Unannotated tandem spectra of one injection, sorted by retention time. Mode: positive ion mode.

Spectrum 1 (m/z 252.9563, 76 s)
[234.9511,999]
[252.9535,707]
[198.9259,300]
[216.9389,259]
[235.9521,156]
[236.9458,123]
[200.9305,85]
[180.9137,80]
[174.9861,63]
[218.9356,60]
[120.9599,59]
[204.9430,56]
[186.9351,55]
[130.9370,49]
[110.9817,43]
[197.9486,43]
[242.9062,43]
[185.9312,40]

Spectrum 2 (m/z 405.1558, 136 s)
[158.0626,999]
[176.0726,959]
[127.0366,283]
[302.0943,274]
[130.0680,228]
[361.1679,121]
[251.1040,88]
[177.0742,88]
[284.0847,75]
[185.0996,68]
[143.0314,61]
[159.0676,61]
[303.1067,51]
[148.0417,44]
[250.0937,44]
[116.0737,42]
[131.0720,41]
[150.0356,36]

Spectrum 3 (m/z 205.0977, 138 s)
[118.0678,999]
[143.0764,630]
[130.0670,620]
[115.0569,558]
[117.0609,385]
[91.0592,353]
[132.0837,285]
[142.0666,257]
[146.0633,194]
[174.9875,148]
[144.0801,131]
[103.0584,129]
[116.0521,128]
[128.0530,114]
[147.0684,106]
[119.0744,102]
[158.0614,99]
[89.0413,80]

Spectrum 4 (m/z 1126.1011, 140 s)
[205.0983,999]
[188.0703,413]
[206.1003,154]
[922.0269,145]
[189.0625,63]
[817.0256,62]
[911.6660,57]
[716.8619,56]
[775.9426,50]
[249.0668,49]
[970.2754,49]
[893.1182,47]
[715.4068,46]
[227.0920,42]

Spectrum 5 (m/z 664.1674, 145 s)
[566.1913,999]
[437.1504,857]
[293.0939,287]
[535.1273,245]
[568.1963,245]
[438.1561,226]
[664.1713,215]
[261.1103,172]
[335.0865,158]
[567.2007,154]
[177.0407,151]
[231.0421,124]
[306.0819,106]
[357.0878,96]
[159.0539,95]
[259.1116,95]
[175.0534,94]
[199.0746,94]

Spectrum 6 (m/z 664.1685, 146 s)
[566.1934,999]
[437.1480,946]
[293.0966,508]
[177.0349,205]
[438.1578,188]
[664.1721,165]
[567.1949,150]
[622.0212,141]
[361.1059,131]
[295.0948,119]
[535.1260,114]
[568.1994,106]
[231.0426,103]
[184.0992,100]
[175.0543,98]
[548.1790,91]
[259.1118,86]
[439.1438,86]

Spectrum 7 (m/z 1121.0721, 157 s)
[943.9921,999]
[944.9930,272]
[853.0342,103]
[204.0892,71]
[946.0134,64]
[543.7262,61]
[872.8937,56]
[844.7050,53]
[134.9979,51]
[922.9774,51]
[850.2956,47]

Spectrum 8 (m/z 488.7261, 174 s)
[120.0848,999]
[276.1325,254]
[177.1025,176]
[205.0989,150]
[175.1187,135]
[343.2077,122]
[446.8699,104]
[255.1458,100]
[191.1176,91]
[458.2309,77]
[147.1137,71]
[129.0747,61]
[229.1299,58]
[215.1418,56]
[359.1198,50]
[410.8465,49]
[219.1069,48]
[272.1753,45]

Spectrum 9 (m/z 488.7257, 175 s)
[120.0852,999]
[343.2087,315]
[276.1317,250]
[177.1024,154]
[446.8640,143]
[175.1182,117]
[191.1174,117]
[205.0966,112]
[255.1424,101]
[277.1419,95]
[458.2397,87]
[272.1690,79]
[212.1413,77]
[464.8670,70]
[121.0846,69]
[344.2101,67]
[201.1210,62]
[347.1731,56]

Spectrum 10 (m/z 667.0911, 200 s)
[316.1121,999]
[387.1495,605]
[227.0677,546]
[245.0789,308]
[258.1092,248]
[143.1203,221]
[187.0712,203]
[215.1019,198]
[288.1164,185]
[171.1150,165]
[622.0284,128]
[130.0515,123]
[247.1292,114]
[486.2170,105]
[189.0868,102]
[317.1207,99]
[341.1479,87]
[286.1403,85]

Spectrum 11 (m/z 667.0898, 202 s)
[316.1118,999]
[387.1494,524]
[245.0744,349]
[227.0658,331]
[171.1146,311]
[143.1212,273]
[189.0883,261]
[217.0804,251]
[288.1116,209]
[258.1096,195]
[215.1016,168]
[317.1178,153]
[388.1524,149]
[622.0291,144]
[357.1758,143]
[88.0436,128]
[286.1402,124]
[259.1146,122]

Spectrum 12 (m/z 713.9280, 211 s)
[129.1040,999]
[226.1189,401]
[106.0531,333]
[183.1525,263]
[213.0872,248]
[201.0858,242]
[245.1096,179]
[227.1016,166]
[130.0536,162]
[344.1204,159]
[354.1683,153]
[217.0825,149]
[102.0616,144]
[240.1389,128]
[198.1252,126]
[273.1080,122]
[295.1834,120]
[235.0985,119]

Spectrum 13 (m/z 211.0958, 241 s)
[105.0379,999]
[77.0432,176]
[176.9834,101]
[149.0622,94]
[106.0400,59]
[174.9774,33]
[158.9938,30]

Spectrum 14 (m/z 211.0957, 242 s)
[105.0399,999]
[77.0447,180]
[106.0428,161]
[120.9597,69]
[176.9809,64]
[149.0632,62]
[142.9847,56]
[183.1570,54]
[188.9763,53]
[95.0558,48]
[194.9914,43]
[176.9062,42]

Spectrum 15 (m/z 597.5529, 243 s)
[221.1294,999]
[129.1046,216]
[120.0869,176]
[177.1032,140]
[331.1600,131]
[226.1517,127]
[171.1120,122]
[249.1222,76]
[459.2634,73]
[222.1294,70]
[229.1131,67]
[84.0874,63]
[332.1649,61]
[176.1099,59]
[277.1196,57]
[116.0780,57]
[199.1049,49]
[181.0980,48]

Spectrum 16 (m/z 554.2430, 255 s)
[554.2444,999]
[536.2389,489]
[148.0049,102]
[537.2300,102]
[129.1055,86]
[500.2116,76]
[270.9189,60]
[414.0654,58]
[205.0107,56]
[268.1182,56]
[464.1485,56]
[418.9026,54]
[328.1088,53]
[518.2180,53]
[500.1425,52]
[552.2479,52]
[437.2365,50]
[130.0954,48]

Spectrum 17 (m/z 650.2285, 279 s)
[554.2432,999]
[555.2494,358]
[556.2444,122]
[572.2512,98]
[573.2534,53]
[135.0063,30]
[558.2365,28]
[459.4816,25]
[129.1064,25]
[557.2675,23]
[244.0883,22]
[136.0805,21]
[189.0957,21]
[199.1676,21]
[259.0914,20]
[303.0798,20]

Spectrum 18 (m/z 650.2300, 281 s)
[554.2442,999]
[555.2456,295]
[556.2469,148]
[572.2625,92]
[573.2576,46]
[86.1013,22]
[557.2516,22]

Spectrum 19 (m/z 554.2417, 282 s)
[554.2433,999]
[536.2349,162]
[537.2342,35]
[148.0061,32]
[518.2191,29]
[502.2582,24]
[484.2440,20]
[500.2183,19]
[520.2672,18]
[538.2346,15]
[395.2573,12]
[503.2666,10]
[519.2272,9]
[485.2556,9]
[538.2752,8]
[424.6962,7]
[413.2632,7]
[360.3292,6]

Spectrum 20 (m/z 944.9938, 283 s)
[944.9809,999]
[930.2494,247]
[770.5371,241]
[544.2682,225]
[421.1660,220]
[462.2560,204]
[399.2146,202]
[843.1658,188]
[596.3924,180]
[216.1022,170]
[802.1790,170]
[245.0050,164]
[802.3252,162]
[644.9622,156]
[941.5817,156]
[554.2392,154]
[377.2205,151]

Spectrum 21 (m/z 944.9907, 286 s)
[462.2642,999]
[686.9177,547]
[694.8729,476]
[332.0957,470]
[422.8785,458]
[86.1032,399]
[638.3127,399]
[880.1463,399]
[904.9888,399]
[318.1123,393]
[922.4476,381]
[905.5425,363]
[132.1036,339]
[561.2854,339]

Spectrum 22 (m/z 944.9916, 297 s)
[944.9960,999]
[86.1014,547]
[201.0872,315]
[729.6859,267]
[942.8727,235]
[834.6368,227]
[327.2027,225]
[101.0699,219]
[554.2438,214]
[145.0661,211]
[542.2853,211]
[859.7558,198]
[754.8358,196]
[608.3055,190]
[129.1042,182]
[263.1455,177]
[828.3925,174]
[535.2884,172]

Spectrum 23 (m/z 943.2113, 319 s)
[273.1127,999]
[235.0929,975]
[229.0972,879]
[202.0935,855]
[372.1464,775]
[204.0865,727]
[504.3216,727]
[799.3271,719]
[352.6694,695]
[127.0567,679]
[246.1096,679]
[213.1698,639]
[820.9125,639]
[213.0857,616]
[241.1016,616]
[227.0997,607]
[136.0769,576]
[152.9835,559]

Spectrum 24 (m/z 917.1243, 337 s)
[737.3813,999]
[86.0998,938]
[110.0751,809]
[122.0267,737]
[136.0765,725]
[223.0147,569]
[243.1516,536]
[738.4024,530]
[225.0093,497]
[228.1407,486]
[337.0669,469]
[121.0706,452]
[141.1021,430]
[793.3230,430]
[145.0627,424]
[258.1023,424]
[319.1775,424]
[245.1184,413]

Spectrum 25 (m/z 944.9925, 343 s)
[944.9984,999]
[120.0839,429]
[104.1094,312]
[728.2484,308]
[136.0758,301]
[803.9814,294]
[514.6057,290]
[203.1416,287]
[667.8303,269]
[782.3146,241]
[191.0752,237]
[260.0897,237]
[358.1594,237]
[749.3369,230]
[129.0689,223]
[550.2779,216]
[692.3357,213]
[330.1434,209]

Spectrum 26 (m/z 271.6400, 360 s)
[184.0734,999]
[104.1118,545]
[216.9798,416]
[190.9632,200]
[112.9952,182]
[228.9766,162]
[149.0134,156]
[198.9642,134]
[124.9996,127]
[210.9688,119]
[172.9535,115]
[131.0031,82]
[246.9950,82]
[180.9606,81]
[192.9525,78]
[86.1021,68]
[244.0270,63]
[236.9847,54]

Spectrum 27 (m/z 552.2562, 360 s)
[104.1111,999]
[216.9793,424]
[439.1762,196]
[506.2551,191]
[450.2249,147]
[254.9937,141]
[447.1838,140]
[184.0735,137]
[409.1656,134]
[258.0452,113]
[552.2606,107]
[273.0013,101]
[198.9707,97]
[391.1592,91]
[468.2404,85]
[421.1564,84]
[234.9850,80]
[86.1022,79]

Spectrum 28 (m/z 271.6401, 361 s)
[184.0736,999]
[190.9634,511]
[104.1105,465]
[216.9786,365]
[125.0040,270]
[228.9781,262]
[149.0154,249]
[167.0263,154]
[98.9779,150]
[131.0059,144]
[198.9664,135]
[86.1035,124]
[192.9564,115]
[107.0915,96]
[210.9729,96]
[154.9538,93]
[222.0195,93]
[162.9504,91]

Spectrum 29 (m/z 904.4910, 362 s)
[490.2880,999]
[104.1112,285]
[431.2159,238]
[311.2542,139]
[136.0790,135]
[492.2973,119]
[452.2756,114]
[491.2889,105]
[120.0822,72]
[87.1058,61]
[574.3234,53]
[433.2132,51]
[737.3863,51]
[185.1367,50]
[284.1881,50]
[427.2440,49]
[468.2990,47]
[432.2231,46]

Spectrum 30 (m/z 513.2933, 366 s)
[457.2316,999]
[184.0748,872]
[146.9847,806]
[311.2562,644]
[104.1106,388]
[185.0805,102]
[240.1008,101]
[86.1014,94]
[312.2607,69]
[458.2334,52]
[147.9877,48]
[164.9949,41]
[494.3356,38]
[87.1055,37]
[276.0561,37]
[237.2113,35]
[333.2346,35]
[329.2633,35]

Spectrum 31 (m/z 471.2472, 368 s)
[431.2151,999]
[447.1798,327]
[184.0745,317]
[311.2560,195]
[413.2036,144]
[104.1111,78]
[468.3056,63]
[432.2170,59]
[448.1831,55]
[465.1890,46]
[195.0050,44]
[351.2484,34]
[185.0789,30]
[120.9704,24]
[429.1628,23]
[312.2632,23]
[176.9938,22]
[469.3081,20]

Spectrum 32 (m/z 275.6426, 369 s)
[184.0743,999]
[256.0009,776]
[214.9402,605]
[274.0101,388]
[124.9999,319]
[237.9928,252]
[104.1122,244]
[181.0245,217]
[112.9958,211]
[240.0993,209]
[252.9582,205]
[188.9246,203]
[216.9783,185]
[226.9418,145]
[258.0096,144]
[136.9313,136]
[149.0128,129]
[86.1005,127]

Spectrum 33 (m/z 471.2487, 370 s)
[431.2129,999]
[184.0737,948]
[104.1104,430]
[415.2226,205]
[311.2536,188]
[468.3080,136]
[413.2040,106]
[185.0780,102]
[238.2536,76]
[186.0766,67]
[86.0993,65]
[351.2455,64]
[469.3137,64]
[432.2115,64]
[450.2915,55]
[195.0015,52]
[447.1852,49]
[392.1796,42]

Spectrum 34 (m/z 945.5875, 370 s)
[494.3213,999]
[495.3233,278]
[104.1105,104]
[184.0745,94]
[452.3099,77]
[496.3255,40]
[516.3070,40]
[476.3110,28]

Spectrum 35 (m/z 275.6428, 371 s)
[184.0730,999]
[214.9393,675]
[256.0016,674]
[216.9761,432]
[104.1105,361]
[274.0107,335]
[125.0005,251]
[237.9928,224]
[149.0140,199]
[232.9516,195]
[188.9226,186]
[228.9797,181]
[252.9517,177]
[240.9548,175]
[226.9422,165]
[240.1003,155]
[272.9950,134]
[86.1016,131]

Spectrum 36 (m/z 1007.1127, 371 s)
[516.3030,999]
[517.3070,271]
[104.1105,195]
[494.3235,103]
[504.3026,50]
[105.1121,41]
[518.3026,39]
[508.3442,37]
[495.3262,30]
[457.2221,29]
[616.2347,25]
[597.4164,24]
[1007.1193,22]

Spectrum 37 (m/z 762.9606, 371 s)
[516.3029,999]
[104.1115,630]
[517.3119,218]
[457.2308,134]
[494.3208,108]
[518.3136,66]
[513.2885,63]
[184.0748,53]
[476.3130,51]
[759.9772,43]
[495.3294,38]
[760.4528,28]
[458.2368,26]
[508.3407,25]
[516.1598,21]
[760.9390,21]

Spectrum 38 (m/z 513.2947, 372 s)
[457.2307,999]
[104.1112,516]
[311.2556,91]
[476.3138,83]
[458.2334,66]
[146.9838,65]
[513.2967,56]
[184.0733,30]
[86.1010,29]
[240.1004,26]
[447.1779,24]
[477.3179,22]
[476.2466,21]

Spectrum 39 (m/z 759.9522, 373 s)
[516.3073,999]
[104.1110,939]
[494.3196,212]
[517.3141,166]
[184.0749,159]
[504.3021,132]
[457.2368,114]
[105.1157,99]
[495.3282,69]
[213.1644,68]
[135.0056,67]
[253.1081,61]
[482.3328,59]
[500.9976,59]
[586.7612,58]
[476.3224,57]
[268.2219,53]
[276.1538,53]

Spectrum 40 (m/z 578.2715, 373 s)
[104.1107,999]
[476.2371,245]
[532.2703,243]
[216.9781,216]
[311.1879,192]
[435.1806,153]
[447.1770,141]
[473.1926,123]
[329.2025,114]
[578.2683,113]
[198.9708,110]
[477.2469,108]
[286.0352,101]
[417.1717,97]
[184.0742,93]
[86.1010,87]
[314.0678,68]
[203.0134,64]

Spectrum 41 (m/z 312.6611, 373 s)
[184.0742,999]
[228.9795,329]
[104.1121,325]
[216.9796,262]
[131.0039,186]
[181.0255,161]
[149.0135,152]
[240.1021,125]
[244.0249,100]
[210.9747,98]
[254.9964,98]
[86.1030,88]
[258.0397,73]
[296.0474,69]
[198.9693,66]
[112.9969,63]
[262.0340,63]
[185.0788,62]

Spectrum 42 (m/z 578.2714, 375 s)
[104.1109,999]
[476.2428,280]
[435.1837,224]
[311.1832,173]
[417.1704,171]
[216.9791,169]
[532.2687,165]
[184.0750,158]
[447.1772,136]
[234.9910,115]
[329.1967,115]
[477.2317,102]
[180.9570,101]
[448.1781,101]
[172.0955,97]
[479.1832,93]
[473.2121,89]
[502.1960,88]

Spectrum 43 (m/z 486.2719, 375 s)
[184.0742,999]
[185.0792,380]
[483.3184,245]
[104.1119,214]
[105.1124,139]
[484.3245,118]
[484.2353,109]
[300.2581,83]
[186.0790,78]
[303.1831,75]
[447.1810,75]
[435.2029,66]
[435.1759,65]
[454.1987,62]
[417.1804,59]
[419.2207,59]
[228.9793,58]
[234.9840,55]

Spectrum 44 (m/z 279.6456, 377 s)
[184.0746,999]
[104.1111,273]
[216.9781,244]
[125.0031,193]
[228.9788,148]
[240.0981,135]
[198.9692,133]
[190.9647,113]
[131.0045,107]
[149.0152,94]
[258.0399,82]
[86.1020,80]
[112.9929,78]
[162.9497,70]
[181.0262,46]
[180.9630,43]
[172.9539,42]
[246.9918,40]

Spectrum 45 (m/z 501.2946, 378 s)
[445.2303,999]
[104.1111,582]
[299.2578,115]
[361.2701,83]
[464.3126,73]
[446.2310,63]
[146.9829,58]
[86.1013,30]
[443.2520,30]
[184.0752,23]
[501.3017,21]
[401.2093,20]
[465.3152,20]
[240.0985,20]

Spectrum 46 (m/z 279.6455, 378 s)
[184.0738,999]
[216.9792,423]
[104.1123,337]
[125.0028,304]
[240.0990,238]
[190.9627,155]
[112.9938,144]
[228.9737,116]
[149.0147,114]
[86.1034,108]
[181.0318,104]
[131.0031,98]
[198.9703,91]
[180.9567,76]
[162.9486,73]
[185.0796,71]
[172.9554,62]
[167.0219,52]

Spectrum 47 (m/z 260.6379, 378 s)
[184.0744,999]
[104.1114,675]
[190.9636,511]
[216.9783,475]
[172.9544,204]
[112.9952,193]
[136.9335,190]
[149.0147,185]
[198.9699,170]
[125.0018,167]
[228.9768,125]
[217.9893,105]
[185.0770,99]
[210.9699,94]
[131.0051,93]
[105.0733,85]
[231.9650,84]
[154.9425,78]

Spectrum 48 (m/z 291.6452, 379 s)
[184.0746,999]
[216.9805,448]
[125.0037,409]
[104.1112,379]
[240.1009,365]
[86.1008,361]
[190.9670,268]
[228.9797,237]
[181.0254,220]
[172.9538,196]
[112.9953,175]
[166.0635,163]
[93.0739,149]
[256.0077,135]
[185.0769,115]
[149.0115,113]
[131.0046,110]
[154.9433,106]

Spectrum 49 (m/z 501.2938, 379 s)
[445.2298,999]
[457.2304,958]
[104.1116,665]
[473.1982,200]
[458.2337,188]
[441.2330,177]
[184.0744,148]
[146.9841,140]
[299.2578,125]
[337.2728,104]
[446.2346,91]
[361.2760,90]
[464.3120,78]
[439.2184,76]
[482.3240,76]
[474.1983,73]
[459.2389,71]
[120.9688,62]

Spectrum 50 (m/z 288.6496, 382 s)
[184.0738,999]
[256.0034,931]
[214.9421,878]
[125.0013,462]
[240.0972,380]
[237.9929,353]
[270.9651,348]
[274.0124,330]
[86.0997,323]
[81.0750,273]
[252.9546,267]
[181.0302,214]
[188.9236,197]
[161.0136,191]
[185.0767,166]
[228.9787,166]
[259.0139,166]
[104.1116,165]

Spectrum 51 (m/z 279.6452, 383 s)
[184.0741,999]
[216.9774,316]
[104.1106,313]
[190.9640,184]
[149.0137,176]
[125.0034,170]
[228.9777,157]
[112.9945,153]
[131.0043,102]
[198.9692,93]
[136.9338,85]
[86.1023,84]
[162.9479,80]
[172.9530,77]
[246.9886,65]
[154.9433,63]
[258.0396,61]
[180.9572,52]

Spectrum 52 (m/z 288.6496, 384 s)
[184.0745,999]
[256.0003,676]
[104.1109,519]
[214.9407,281]
[274.0123,275]
[86.1021,267]
[240.0983,240]
[125.0018,231]
[216.9780,227]
[237.9887,207]
[181.0256,165]
[246.9822,157]
[252.9545,142]
[258.0055,141]
[149.0113,130]
[240.9556,129]
[188.9247,119]
[272.9947,105]

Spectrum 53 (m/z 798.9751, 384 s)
[104.1109,999]
[542.3237,543]
[520.3351,278]
[543.3188,219]
[544.3299,108]
[483.2452,92]
[568.3408,90]
[566.3342,69]
[539.3124,60]
[567.3222,50]
[542.2289,47]
[521.3438,43]
[184.0715,42]
[502.3292,35]
[135.0063,34]
[171.1506,32]
[105.1154,31]
[367.1259,30]

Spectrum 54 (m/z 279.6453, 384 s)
[184.0740,999]
[104.1105,479]
[216.9785,368]
[228.9775,228]
[125.0033,202]
[190.9631,187]
[149.0127,164]
[198.9696,156]
[86.1015,144]
[180.9592,122]
[112.9941,111]
[258.0419,82]
[162.9497,79]
[172.9541,78]
[246.9895,77]
[136.9327,76]
[167.0260,70]
[131.0044,68]

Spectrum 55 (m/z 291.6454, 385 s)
[184.0732,999]
[104.1111,555]
[216.9792,540]
[228.9773,508]
[136.9317,316]
[149.0125,245]
[172.9539,226]
[190.9632,172]
[240.1008,162]
[125.0014,153]
[154.9400,142]
[86.1032,134]
[180.9590,124]
[112.9950,116]
[162.9478,92]
[236.9887,82]
[131.0038,80]
[258.0396,80]

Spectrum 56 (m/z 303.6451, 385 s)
[184.0747,999]
[216.9793,434]
[104.1092,421]
[190.9656,416]
[228.9787,234]
[246.9849,175]
[180.9587,158]
[172.9564,145]
[149.0141,126]
[162.9497,119]
[254.9946,119]
[125.0038,116]
[86.1006,105]
[143.0855,90]
[154.9441,85]
[167.0235,84]
[240.0964,84]
[213.9412,82]

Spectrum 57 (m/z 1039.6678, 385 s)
[520.3378,999]
[104.1110,628]
[521.3402,354]
[184.0711,220]
[542.3181,197]
[566.3185,164]
[1039.6733,160]
[544.3409,157]
[590.3109,96]
[105.1195,90]
[146.9863,77]
[516.3137,72]
[522.3439,65]
[568.3102,65]
[543.3311,63]
[496.3332,62]
[542.2441,60]
[623.4432,60]

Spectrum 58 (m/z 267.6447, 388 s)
[184.0743,999]
[216.9787,415]
[125.0027,334]
[240.1008,268]
[190.9653,244]
[104.1113,205]
[181.0278,204]
[136.9336,120]
[185.0756,110]
[198.9662,107]
[86.1018,99]
[154.9423,94]
[217.9891,87]
[180.9577,86]
[172.9502,79]
[98.9884,66]
[112.9969,65]
[210.9700,65]

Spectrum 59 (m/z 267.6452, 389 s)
[184.0743,999]
[190.9637,357]
[216.9774,306]
[125.0031,301]
[104.1109,211]
[86.1010,185]
[198.9678,150]
[181.0273,138]
[240.0986,107]
[149.0150,97]
[172.9560,97]
[166.0622,87]
[154.9412,80]
[185.0775,73]
[258.0389,71]
[162.9498,69]
[112.9932,64]
[180.9566,47]

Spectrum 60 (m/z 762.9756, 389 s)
[518.3176,999]
[184.0732,325]
[519.3232,250]
[459.2412,163]
[496.3388,160]
[104.1120,130]
[460.2499,69]
[762.9860,60]
[518.2523,59]
[520.3351,59]
[497.3307,55]
[542.3375,52]
[542.3056,35]
[530.3110,32]
[146.9852,30]
[86.1009,30]
[515.3185,30]
[515.8212,29]

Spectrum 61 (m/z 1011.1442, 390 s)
[518.3185,999]
[496.3369,275]
[519.3260,160]
[497.3355,94]
[520.3342,71]
[104.1112,67]
[546.3572,54]
[508.3419,50]
[184.0749,45]
[530.3119,38]
[459.2467,36]
[547.3542,30]
[550.2964,25]
[548.3561,22]
[542.3304,21]

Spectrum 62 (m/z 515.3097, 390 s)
[459.2462,999]
[146.9840,738]
[313.2711,549]
[104.1115,139]
[240.0981,124]
[184.0750,86]
[460.2493,77]
[314.2751,61]
[86.1022,58]
[457.2286,55]
[164.9913,31]
[239.2368,28]
[515.3123,25]

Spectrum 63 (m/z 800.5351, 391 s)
[518.3177,999]
[459.2436,504]
[519.3188,320]
[184.0747,182]
[146.9830,159]
[460.2474,140]
[520.3258,96]
[104.1111,91]
[313.2684,87]
[147.9898,40]
[496.3344,29]
[86.1028,28]
[517.3164,26]
[568.3228,20]

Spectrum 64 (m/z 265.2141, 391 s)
[190.9638,999]
[136.9337,514]
[172.9531,454]
[154.9438,359]
[184.0757,254]
[118.9252,213]
[125.0023,168]
[216.9806,118]
[98.9901,108]
[104.1127,92]
[208.9742,82]
[228.9751,64]
[102.9325,63]
[180.9530,56]
[192.9614,56]
[179.9742,48]
[213.9786,47]
[107.0898,43]

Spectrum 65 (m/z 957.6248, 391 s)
[184.0743,999]
[496.3372,970]
[518.3185,163]
[497.3433,139]
[508.3398,108]
[494.3253,75]
[454.2922,72]
[504.3205,60]
[104.1135,53]
[185.0784,53]
[498.2521,51]
[476.2684,48]
[498.3400,46]
[313.2747,45]
[509.3368,33]
[436.2686,29]
[506.3580,29]
[500.2928,29]

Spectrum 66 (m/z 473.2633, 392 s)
[433.2301,999]
[313.2709,215]
[415.2178,122]
[449.1961,102]
[467.2054,84]
[434.2328,53]
[195.0030,40]
[308.9441,38]
[353.2650,23]
[364.9665,22]
[450.1956,22]
[176.9929,22]

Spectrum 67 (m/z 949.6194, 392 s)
[496.3376,999]
[184.0734,777]
[497.3410,247]
[498.2522,105]
[454.2906,99]
[313.2725,67]
[476.2719,64]
[494.3218,56]
[945.5233,46]
[498.3418,43]
[185.0770,42]
[314.2794,27]
[436.2798,26]
[499.2601,25]
[455.2946,25]
[823.4210,24]
[477.2795,24]
[478.3326,22]

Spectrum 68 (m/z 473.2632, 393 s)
[433.2318,999]
[313.2729,229]
[415.2220,138]
[467.2078,87]
[449.1949,86]
[434.2367,65]
[195.0048,51]
[308.9462,44]
[450.1995,36]
[353.2650,27]
[120.9703,27]
[468.2071,22]
[145.9994,21]
[364.9718,20]

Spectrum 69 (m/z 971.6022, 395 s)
[518.3190,999]
[496.3393,401]
[519.3228,225]
[104.1111,209]
[497.3447,98]
[184.0768,85]
[459.2462,72]
[520.3315,45]
[460.2464,22]

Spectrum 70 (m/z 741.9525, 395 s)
[496.3405,999]
[497.3406,384]
[104.1115,305]
[184.0774,158]
[518.3233,107]
[498.3385,47]
[478.3192,39]
[515.3067,37]
[459.2484,32]
[479.3260,25]
[496.2631,21]

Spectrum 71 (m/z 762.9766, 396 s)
[518.3203,999]
[104.1113,986]
[762.9803,788]
[515.3126,273]
[496.3392,191]
[519.3219,190]
[515.8145,167]
[459.2481,90]
[478.3270,57]
[105.1142,52]
[516.3098,47]
[497.3380,47]
[520.3290,34]
[510.3528,34]
[460.2522,22]

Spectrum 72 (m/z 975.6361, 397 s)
[496.3389,999]
[497.3397,247]
[518.3179,118]
[184.0738,100]
[104.1118,67]
[498.3444,54]
[519.3242,42]
[478.3287,27]
[522.3550,25]

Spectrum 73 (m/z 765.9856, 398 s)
[518.3193,999]
[104.1109,437]
[519.3232,243]
[496.3380,226]
[762.9819,108]
[763.4835,107]
[459.2473,97]
[763.9835,70]
[497.3421,55]
[184.0749,55]
[520.3255,52]
[515.3110,50]
[522.3554,37]
[515.8138,32]
[105.1151,29]
[544.3350,27]
[478.3223,25]
[460.2541,23]

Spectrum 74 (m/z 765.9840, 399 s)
[518.3196,999]
[104.1108,507]
[496.3369,412]
[519.3234,227]
[184.0743,210]
[459.2459,132]
[497.3415,125]
[522.3541,110]
[520.3327,55]
[762.9776,47]
[105.1139,44]
[523.3610,43]
[763.4788,36]
[515.3185,35]
[544.3290,34]
[460.2390,31]
[478.3287,26]
[518.2438,21]

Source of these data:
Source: Mus musculus
MS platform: maXis 4G
Extract: methanol-water (7:3)
Treatment: PLT bile acid gavage
Material: colon
Study: Bile acids gavage experiment
Keywords: bile acids, mice
